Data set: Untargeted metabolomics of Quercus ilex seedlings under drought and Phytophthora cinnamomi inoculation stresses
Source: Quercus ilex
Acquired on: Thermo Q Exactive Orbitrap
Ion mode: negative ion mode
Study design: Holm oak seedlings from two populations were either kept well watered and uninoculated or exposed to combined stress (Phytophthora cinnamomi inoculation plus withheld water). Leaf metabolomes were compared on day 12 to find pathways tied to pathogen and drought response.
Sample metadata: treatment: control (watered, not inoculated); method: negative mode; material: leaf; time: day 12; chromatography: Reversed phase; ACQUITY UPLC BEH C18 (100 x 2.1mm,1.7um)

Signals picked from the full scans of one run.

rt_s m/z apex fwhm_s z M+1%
242 333.0614 1.3e6 5 1 23
242 419.1553 7.8e5 4 - -
242 197.0454 6.8e5 2 - -
242 617.1875 6.7e5 4 - -
242 645.1248 6.6e5 4 - -
242 311.0528 6.3e5 5 - -
242 101.9336 6.0e5 6 - -
243 163.0396 1.7e6 4 - -
243 756.1066 1.4e6 4 2 59
243 433.9934 1.1e6 6 - -
243 425.0465 9.1e5 6 - -
243 747.6030 8.6e5 6 - -
243 119.0500 6.9e5 2 - -
243 257.1031 5.9e5 3 - -
243 433.1349 5.6e5 3 - -
243 625.1552 5.5e5 2 - -
243 203.0560 5.3e5 2 - -
244 435.0695 2.7e6 4 - -
244 405.0802 1.9e6 3 - -
244 451.1604 1.3e6 5 - -
244 487.1668 1.3e6 3 - -
244 497.1665 9.2e5 4 1 28
244 457.0519 5.1e5 3 - -
244 708.0708 4.8e5 11 - -
245 612.0752 4.4e6 4 2 60
245 748.1088 2.7e6 4 2 83
245 204.0300 2.0e6 4 1 12
245 661.1560 1.0e6 4 1 37
245 495.0778 9.8e5 3 - -
245 584.1242 6.3e5 10 2 66
246 561.1399 4.8e6 3 1 31
246 219.1236 2.8e6 3 - -
246 329.0876 1.9e6 4 1 18
246 183.0297 1.7e6 3 - -
246 455.1557 8.5e5 3 - -
246 297.0225 5.3e5 3 - -
247 483.0779 3.5e6 3 1 26
247 307.1033 3.0e6 4 1 17
247 377.1815 9.4e5 4 - -
247 1017.2094 9.1e5 4 1 58
